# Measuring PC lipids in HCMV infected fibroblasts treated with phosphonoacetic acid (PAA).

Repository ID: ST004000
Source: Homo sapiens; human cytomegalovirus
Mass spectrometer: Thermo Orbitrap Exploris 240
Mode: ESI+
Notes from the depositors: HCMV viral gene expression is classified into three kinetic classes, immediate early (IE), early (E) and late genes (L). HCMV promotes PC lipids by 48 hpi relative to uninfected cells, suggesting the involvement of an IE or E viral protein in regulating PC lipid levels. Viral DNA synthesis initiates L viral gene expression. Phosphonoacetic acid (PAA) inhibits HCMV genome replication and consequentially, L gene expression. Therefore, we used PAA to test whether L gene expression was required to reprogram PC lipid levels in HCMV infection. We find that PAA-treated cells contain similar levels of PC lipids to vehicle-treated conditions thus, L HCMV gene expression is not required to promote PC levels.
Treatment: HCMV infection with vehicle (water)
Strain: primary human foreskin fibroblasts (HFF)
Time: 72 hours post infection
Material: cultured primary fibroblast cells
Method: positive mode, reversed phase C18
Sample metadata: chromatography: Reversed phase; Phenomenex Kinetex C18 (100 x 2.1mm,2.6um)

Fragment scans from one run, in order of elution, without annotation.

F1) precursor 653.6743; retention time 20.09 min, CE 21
mz[72.0615]=18|mz[88.1120]=100|mz[89.1153]=22|mz[135.9521]=17|mz[147.0546]=18|mz[186.1768]=19|mz[227.9602]=19|mz[272.7619]=17|mz[302.8801]=16|mz[324.3191]=17|mz[653.6733]=60

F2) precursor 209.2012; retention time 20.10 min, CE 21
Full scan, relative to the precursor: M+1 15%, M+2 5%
mz[149.0233]=4|mz[209.2011]=100

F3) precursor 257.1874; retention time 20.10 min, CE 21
mz[66.9383]=1|mz[173.0290]=1|mz[195.0125]=1|mz[196.0056]=1|mz[208.0052]=1|mz[257.1875]=100

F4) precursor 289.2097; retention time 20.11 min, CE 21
mz[88.1120]=100|mz[98.0128]=12|mz[138.1256]=11|mz[199.8569]=14

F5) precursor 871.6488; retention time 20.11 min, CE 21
mz[92.0935]=13|mz[138.9635]=10|mz[209.2012]=100|mz[294.7502]=11|mz[360.6681]=10|mz[406.6592]=11|mz[475.0249]=10

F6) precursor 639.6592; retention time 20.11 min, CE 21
mz[74.0800]=18|mz[77.0757]=16|mz[102.1278]=100|mz[103.1311]=27|mz[112.0291]=17|mz[568.4181]=15|mz[639.6594]=42

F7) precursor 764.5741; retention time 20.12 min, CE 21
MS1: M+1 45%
mz[102.1277]=100|mz[551.3244]=1|mz[663.4526]=1|mz[764.5740]=37

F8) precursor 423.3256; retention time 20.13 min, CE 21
mz[117.9164]=5|mz[363.7907]=19|mz[381.8002]=14|mz[423.3254]=100

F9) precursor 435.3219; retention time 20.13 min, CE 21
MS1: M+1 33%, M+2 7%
mz[150.8240]=31|mz[175.9825]=31|mz[250.9200]=33|mz[265.3208]=34|mz[354.9751]=33|mz[435.3254]=100

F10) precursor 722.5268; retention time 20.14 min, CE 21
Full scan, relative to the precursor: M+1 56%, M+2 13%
mz[99.0612]=3|mz[181.9245]=3|mz[183.9017]=3|mz[189.0147]=2|mz[195.1464]=3|mz[276.3275]=3|mz[307.6735]=3|mz[356.0150]=3|mz[458.3999]=3|mz[495.2656]=12|mz[551.3276]=25|mz[607.3907]=32|mz[649.5672]=3|mz[663.4539]=31|mz[722.5267]=100

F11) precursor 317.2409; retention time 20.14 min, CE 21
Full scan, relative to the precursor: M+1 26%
mz[50.9947]=8|mz[57.9499]=8|mz[102.1277]=100|mz[199.2383]=10|mz[221.1821]=8

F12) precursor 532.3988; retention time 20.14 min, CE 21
mz[95.8852]=24|mz[142.1229]=100|mz[176.9449]=24|mz[279.9763]=24|mz[295.2742]=23

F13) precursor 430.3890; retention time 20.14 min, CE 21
mz[60.0808]=18|mz[64.0620]=5|mz[64.9775]=8|mz[98.9845]=8|mz[101.0833]=6|mz[158.9641]=100|mz[207.9915]=5|mz[243.1763]=5|mz[289.2501]=5

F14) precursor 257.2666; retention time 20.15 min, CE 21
mz[53.9639]=1|mz[105.9557]=1|mz[130.9819]=1|mz[193.1965]=1|mz[194.0098]=1|mz[195.0128]=4|mz[196.0050]=1|mz[213.1862]=1|mz[257.2669]=100

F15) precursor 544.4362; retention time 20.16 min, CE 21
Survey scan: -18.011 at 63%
mz[102.1279]=75|mz[145.9525]=87|mz[154.1587]=100|mz[158.9638]=86|mz[227.0836]=94|mz[228.1513]=76|mz[251.9035]=81|mz[264.8073]=92|mz[361.3275]=87|mz[484.0517]=94

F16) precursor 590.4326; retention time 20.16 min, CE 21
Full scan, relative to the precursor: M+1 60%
mz[79.0481]=14|mz[80.0581]=14|mz[102.1277]=100|mz[266.9395]=14|mz[316.2677]=13|mz[590.4341]=21

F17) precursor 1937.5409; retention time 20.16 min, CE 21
mz[204.9641]=99|mz[257.7937]=85|mz[321.3566]=97|mz[435.1216]=91|mz[1307.5824]=100|mz[1389.0249]=98

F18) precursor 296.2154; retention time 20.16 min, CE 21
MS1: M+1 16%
mz[90.9766]=2|mz[125.1073]=23|mz[207.1856]=41|mz[296.2155]=100

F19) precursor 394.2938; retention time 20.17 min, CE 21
mz[51.0081]=36|mz[71.0857]=52|mz[85.9173]=37|mz[100.9431]=37|mz[150.0270]=65|mz[192.0656]=46|mz[209.1177]=100|mz[394.2969]=69

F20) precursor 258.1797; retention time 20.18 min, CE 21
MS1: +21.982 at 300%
mz[50.0614]=3|mz[76.0322]=3|mz[80.1019]=3|mz[167.0663]=3|mz[176.1784]=4|mz[181.1004]=4|mz[196.0053]=10|mz[258.1789]=100

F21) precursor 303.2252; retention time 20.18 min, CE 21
mz[81.9251]=7|mz[88.1122]=16|mz[102.1277]=100|mz[287.8673]=7

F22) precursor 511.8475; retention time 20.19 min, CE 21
mz[61.0014]=66|mz[133.0860]=100|mz[245.7258]=71|mz[254.1629]=75|mz[469.8031]=78|mz[471.3105]=75

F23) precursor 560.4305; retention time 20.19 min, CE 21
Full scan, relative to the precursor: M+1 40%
mz[69.0807]=43|mz[158.9644]=54|mz[170.1542]=100|mz[219.1435]=53

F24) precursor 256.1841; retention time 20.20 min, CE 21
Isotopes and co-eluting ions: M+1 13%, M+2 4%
mz[125.1072]=1|mz[194.0093]=4|mz[256.1841]=100

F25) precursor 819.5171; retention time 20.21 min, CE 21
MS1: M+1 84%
mz[92.9184]=59|mz[109.9790]=60|mz[113.9192]=52|mz[155.8268]=46|mz[156.1747]=100|mz[235.0289]=50|mz[331.2485]=53|mz[346.7335]=53|mz[771.4339]=50|mz[799.4708]=56

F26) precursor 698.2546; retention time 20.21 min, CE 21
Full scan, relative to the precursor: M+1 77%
mz[102.1276]=29|mz[124.1557]=16|mz[135.9024]=16|mz[192.7897]=16|mz[205.2412]=17|mz[221.0844]=23|mz[225.0425]=26|mz[239.0950]=30|mz[281.0506]=20|mz[364.9133]=18|mz[369.1219]=31|mz[594.9192]=18|mz[600.7402]=15|mz[698.2553]=100

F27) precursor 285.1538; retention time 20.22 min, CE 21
mz[96.9375]=7|mz[101.9964]=10|mz[112.1251]=8|mz[116.9661]=43|mz[159.0129]=38|mz[190.9926]=8|mz[201.0604]=61|mz[241.0910]=26|mz[243.1075]=75|mz[275.2805]=7|mz[285.1536]=100

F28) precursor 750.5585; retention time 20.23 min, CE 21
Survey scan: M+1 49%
mz[88.1120]=100|mz[663.4543]=1|mz[750.5580]=56

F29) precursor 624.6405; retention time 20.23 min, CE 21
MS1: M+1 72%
mz[88.1121]=100|mz[158.9644]=7|mz[164.9409]=6|mz[198.8324]=5|mz[221.0848]=10|mz[225.0436]=7|mz[239.0950]=7|mz[295.1030]=7|mz[299.3055]=10|mz[301.1755]=6|mz[412.4124]=6|mz[526.6802]=7|mz[537.5353]=6|mz[565.5640]=14|mz[624.6353]=55

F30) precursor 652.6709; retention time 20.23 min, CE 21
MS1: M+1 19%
mz[88.1121]=100|mz[150.1228]=7|mz[168.9960]=8|mz[327.3383]=8|mz[419.7339]=7|mz[543.3503]=8|mz[550.4384]=7|mz[565.5687]=16|mz[652.6729]=38

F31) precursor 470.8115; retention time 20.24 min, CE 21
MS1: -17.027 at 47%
mz[80.9479]=100|mz[127.0939]=56|mz[142.0916]=60|mz[166.2096]=58|mz[255.3077]=59

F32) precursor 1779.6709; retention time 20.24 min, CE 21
mz[292.0644]=100|mz[378.2212]=87|mz[457.6983]=97|mz[801.4727]=94|mz[843.9502]=99|mz[1024.7551]=97|mz[1754.9990]=93

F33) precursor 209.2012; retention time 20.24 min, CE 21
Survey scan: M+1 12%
mz[149.0232]=4|mz[167.0338]=1|mz[209.2011]=100

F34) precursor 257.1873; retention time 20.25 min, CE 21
mz[130.9811]=1|mz[194.0087]=1|mz[195.0133]=3|mz[199.1306]=1|mz[223.2636]=1|mz[237.1158]=1|mz[257.1875]=100

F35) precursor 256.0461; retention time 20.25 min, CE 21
mz[157.0793]=8|mz[194.0093]=65|mz[256.0460]=100

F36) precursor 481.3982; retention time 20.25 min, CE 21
mz[133.0862]=4|mz[283.1756]=11|mz[318.7924]=23|mz[319.7996]=5|mz[336.8020]=5|mz[363.7899]=100|mz[381.8002]=33|mz[422.8393]=70|mz[440.8515]=4|mz[465.3769]=5|mz[469.9151]=3

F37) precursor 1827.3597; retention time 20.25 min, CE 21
mz[202.0897]=100|mz[209.1956]=58|mz[240.5610]=57|mz[418.8159]=66|mz[536.6773]=72|mz[571.0881]=68|mz[572.2067]=69|mz[1079.9559]=65|mz[1111.3221]=63|mz[1176.2422]=62

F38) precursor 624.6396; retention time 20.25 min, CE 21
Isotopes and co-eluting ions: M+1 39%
mz[88.1121]=100|mz[154.9353]=14|mz[230.8316]=13|mz[275.1484]=13|mz[323.1609]=14|mz[327.6625]=12|mz[437.4643]=16|mz[513.2574]=33|mz[566.5698]=18|mz[606.8505]=13

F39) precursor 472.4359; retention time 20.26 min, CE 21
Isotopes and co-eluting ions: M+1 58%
mz[51.0767]=32|mz[68.0267]=35|mz[102.1278]=100|mz[123.9685]=41|mz[166.1341]=35|mz[166.9285]=31|mz[199.8055]=28|mz[235.8405]=30

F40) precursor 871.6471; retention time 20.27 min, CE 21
mz[149.1252]=12|mz[194.7896]=10|mz[209.2014]=100|mz[216.8007]=9|mz[232.1444]=10|mz[282.9052]=10|mz[325.1180]=11|mz[333.7262]=11|mz[361.1297]=10|mz[566.6666]=10|mz[591.6853]=9

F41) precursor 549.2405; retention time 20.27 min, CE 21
mz[66.0333]=85|mz[158.9629]=85|mz[171.1831]=77|mz[191.9264]=69|mz[284.0305]=83|mz[334.3445]=87|mz[361.7308]=80|mz[371.8427]=88|mz[381.6981]=79|mz[441.3496]=76|mz[483.9172]=100

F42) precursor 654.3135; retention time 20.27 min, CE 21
mz[88.1120]=100|mz[198.1611]=16|mz[208.8475]=15|mz[210.2487]=16|mz[214.2670]=14|mz[289.1539]=14|mz[525.9626]=14

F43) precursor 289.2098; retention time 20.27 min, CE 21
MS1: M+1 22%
mz[88.1120]=100|mz[231.9028]=10|mz[270.7287]=11|mz[276.1540]=10|mz[282.1777]=12

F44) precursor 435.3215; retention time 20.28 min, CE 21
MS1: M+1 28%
mz[108.1146]=24|mz[118.9338]=26|mz[138.8726]=32|mz[157.9883]=25|mz[435.3262]=100

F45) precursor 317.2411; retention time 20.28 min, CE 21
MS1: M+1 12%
mz[68.9189]=9|mz[102.1277]=100|mz[154.0601]=10

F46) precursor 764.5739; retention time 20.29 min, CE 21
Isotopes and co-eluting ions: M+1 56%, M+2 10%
mz[102.1277]=100|mz[607.3921]=1|mz[663.4536]=2|mz[764.5743]=34

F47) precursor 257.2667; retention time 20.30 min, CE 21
mz[128.1653]=1|mz[138.9754]=1|mz[141.0486]=1|mz[150.1423]=1|mz[195.0126]=3|mz[196.0047]=2|mz[202.0900]=2|mz[215.0757]=1|mz[257.2668]=100

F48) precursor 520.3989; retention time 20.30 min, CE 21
mz[81.0229]=90|mz[88.0481]=71|mz[102.1276]=100|mz[128.1462]=71|mz[212.9719]=77|mz[256.7190]=70|mz[428.0654]=80|mz[472.7525]=76|mz[495.4453]=89

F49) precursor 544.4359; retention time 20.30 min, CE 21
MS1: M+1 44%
mz[167.9934]=51|mz[227.0834]=100|mz[285.8373]=42

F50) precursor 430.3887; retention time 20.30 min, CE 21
mz[60.0808]=19|mz[64.9774]=14|mz[85.8927]=5|mz[88.0943]=6|mz[94.1069]=5|mz[98.9842]=6|mz[158.9640]=100|mz[206.7824]=5|mz[208.9536]=7|mz[430.3887]=12

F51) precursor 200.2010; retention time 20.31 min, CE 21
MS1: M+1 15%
mz[140.1433]=33|mz[200.2009]=100
